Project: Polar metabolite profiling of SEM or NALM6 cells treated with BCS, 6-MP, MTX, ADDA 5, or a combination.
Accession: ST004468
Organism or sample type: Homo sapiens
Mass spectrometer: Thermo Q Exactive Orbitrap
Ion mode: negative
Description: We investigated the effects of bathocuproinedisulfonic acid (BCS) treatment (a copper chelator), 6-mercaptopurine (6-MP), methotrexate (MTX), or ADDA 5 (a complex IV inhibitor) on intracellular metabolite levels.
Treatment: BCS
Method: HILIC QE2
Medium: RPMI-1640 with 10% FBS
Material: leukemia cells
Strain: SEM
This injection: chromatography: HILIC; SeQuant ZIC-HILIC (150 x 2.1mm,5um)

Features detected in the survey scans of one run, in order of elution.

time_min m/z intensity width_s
6.21 231.983 2.3e6 13
6.21 244.974 8.7e5 13
6.21 301.011 6.8e5 10
6.21 305.970 6.5e5 11
6.21 383.047 3.7e5 4
6.21 148.995 2.7e5 10
6.21 133.042 1.7e5 6
6.24 199.010 2.6e6 6
6.24 242.982 2.4e6 10
6.24 245.981 2.2e6 11
6.24 257.872 1.1e6 7
6.24 107.992 9.0e5 12
6.24 228.979 8.6e5 11
6.24 162.003 7.4e5 4
6.24 258.095 7.4e5 2
6.24 225.998 6.2e5 4
6.24 201.002 6.0e5 4
6.24 214.987 5.7e5 4
6.24 257.955 4.1e5 3
6.24 177.980 3.8e5 6
6.24 123.010 3.5e5 6
6.24 212.018 3.2e5 6
6.24 235.978 2.8e5 7
6.24 291.008 2.1e5 8
6.26 586.992 2.6e6 9
6.26 367.006 2.5e6 6
6.26 351.012 2.2e6 6
6.26 390.037 2.1e6 5
6.26 246.023 1.9e6 4
6.26 379.978 1.8e6 4
6.26 394.756 1.7e6 7
6.26 555.021 1.4e6 5
6.26 436.045 1.3e6 4
6.26 135.987 1.2e6 6
6.26 165.041 1.1e6 12
6.26 398.956 1.1e6 5
6.26 537.009 8.9e5 5
6.26 347.026 8.1e5 6
6.26 594.978 7.8e5 12
6.26 321.985 7.3e5 7
6.26 378.970 6.9e5 9
6.26 408.047 6.6e5 9
6.26 244.007 5.4e5 4
6.26 382.966 5.0e5 5
6.26 243.990 4.9e5 7
6.26 366.987 4.8e5 9
6.26 416.947 4.8e5 12
6.26 289.037 4.5e5 7
6.26 310.978 3.6e5 5
6.26 427.055 3.6e5 9
6.26 286.919 2.7e5 9
6.26 230.995 2.3e5 4
6.26 248.002 2.1e5 5
6.28 625.950 1.4e6 9
6.28 426.937 1.4e6 9
6.28 283.264 4.6e5 13
6.28 395.180 3.6e5 5
6.28 426.954 3.3e5 10
6.28 247.967 2.9e5 6
6.28 428.933 2.1e5 7
6.29 132.058 6.0e5 9
6.31 277.943 2.3e6 6
6.31 641.945 1.4e6 7
6.31 492.932 1.3e6 6
6.31 410.960 1.3e6 7
6.31 261.966 6.3e5 7
6.31 230.010 5.3e5 13
6.31 626.953 5.1e5 9
6.31 261.948 3.8e5 8
6.31 593.979 2.6e5 7
6.35 555.021 1.3e6 3
6.35 246.018 3.4e5 8
6.35 427.940 1.7e5 12
6.46 83.025 9.5e5 4
6.46 109.042 6.1e5 4
6.46 115.005 3.3e5 9
6.48 380.986 2.8e6 7
6.48 226.997 2.2e6 4
6.48 87.009 2.2e6 7
6.48 383.047 1.5e6 4
6.48 136.042 1.2e6 9
6.48 316.040 7.9e5 10
6.48 228.994 7.2e5 4
6.48 347.026 6.8e5 7
6.48 337.042 4.4e5 3
6.48 321.985 4.1e5 3
6.48 401.057 3.6e5 3
6.48 351.979 3.2e5 9
6.48 352.971 1.8e5 9
6.50 586.993 2.6e6 12
6.50 409.043 2.4e6 13
6.50 394.992 2.1e6 13
6.50 367.006 2.1e6 15
6.50 394.938 2.1e6 10
6.50 537.009 1.5e6 10
6.50 436.045 1.1e6 10
6.50 394.987 9.2e5 9
6.50 245.030 2.7e5 6
6.50 353.007 2.5e5 12
6.50 335.062 2.3e5 12
6.50 286.919 2.2e5 7
6.52 369.002 1.9e5 12
6.53 245.971 1.9e6 3
6.53 273.976 1.2e6 9
6.53 275.979 1.1e6 9
6.53 426.937 1.0e6 11
6.53 303.974 9.6e5 11
6.53 245.039 9.1e5 13
6.53 255.233 7.8e5 12
6.53 277.943 7.6e5 13
6.53 261.981 7.4e5 9
6.53 625.950 7.3e5 10
6.53 232.974 7.0e5 3
6.53 289.037 5.1e5 10
6.53 233.982 4.5e5 3
6.53 363.037 4.5e5 10
6.53 373.022 4.3e5 10
6.53 416.947 4.2e5 12
6.53 227.005 3.9e5 3
6.53 242.982 3.7e5 3
6.53 410.960 3.4e5 10
6.53 245.981 3.2e5 5
6.53 321.001 2.9e5 13
6.53 413.084 2.7e5 15
6.53 641.945 2.6e5 13
6.53 427.055 2.4e5 10
6.53 261.966 2.2e5 9
6.53 333.042 2.0e5 11
6.53 244.974 1.9e5 6
6.53 243.990 1.9e5 10
6.53 230.982 1.7e5 7
6.55 390.037 1.4e6 10
6.55 594.979 8.6e5 10
6.55 392.037 7.1e5 10
6.55 394.763 6.3e5 7
6.55 378.970 6.1e5 10
6.55 408.047 5.6e5 13
6.55 398.956 5.0e5 10
6.55 458.903 4.3e5 9
6.55 368.010 3.6e5 13
6.55 364.062 3.3e5 10
6.55 275.028 2.7e5 4
6.55 274.997 2.5e5 12
6.55 408.059 2.4e5 10
6.55 247.027 2.4e5 9
6.55 588.990 2.3e5 10
6.55 390.050 2.1e5 7
6.55 425.004 1.9e5 7
6.55 297.883 1.8e5 8
6.55 233.030 2.1e6 4
6.55 272.002 1.8e6 10
6.57 379.978 1.8e6 10
6.57 395.175 8.1e5 12
6.57 395.008 4.9e5 9
6.57 395.945 4.8e5 5
6.57 593.978 4.4e5 12
6.57 394.750 4.1e5 6
6.57 306.967 4.0e5 9
6.57 553.003 3.7e5 10
6.57 307.000 3.5e5 9
6.57 538.013 3.4e5 9
6.57 395.015 3.3e5 12
6.57 247.011 3.0e5 12
6.57 460.899 2.8e5 5
6.57 295.885 2.7e5 8
6.57 407.028 2.6e5 10
6.57 363.017 2.4e5 8
6.57 396.934 2.1e5 4
6.57 363.012 2.1e5 7
6.57 584.977 1.9e5 9
6.57 394.908 1.8e5 5
6.57 395.031 1.8e5 3
6.57 362.970 1.8e5 5
6.60 351.012 2.5e6 13
6.60 155.994 2.4e6 9
6.60 187.023 1.8e6 7
6.60 246.023 1.8e6 9
6.60 165.041 7.6e5 15
6.60 121.001 7.5e5 9
6.60 261.010 6.0e5 6
6.60 382.966 5.7e5 12
6.60 366.987 5.1e5 13
6.60 199.023 4.2e5 9
6.60 154.964 3.9e5 9
6.60 135.987 3.5e5 12
6.60 323.062 2.7e5 12
6.60 203.018 2.4e5 6
6.60 776.962 2.1e5 9
6.60 216.031 2.0e5 6
6.60 232.008 1.9e5 7
6.60 426.954 1.7e5 10
6.60 125.004 1.7e5 6
6.63 182.010 1.8e6 19
6.63 812.922 1.2e6 9
6.63 229.016 1.1e6 11
6.63 126.987 9.1e5 9
6.63 122.992 8.5e5 9
6.63 212.076 7.3e5 16
6.63 213.982 5.3e5 9
6.63 108.005 5.1e5 7
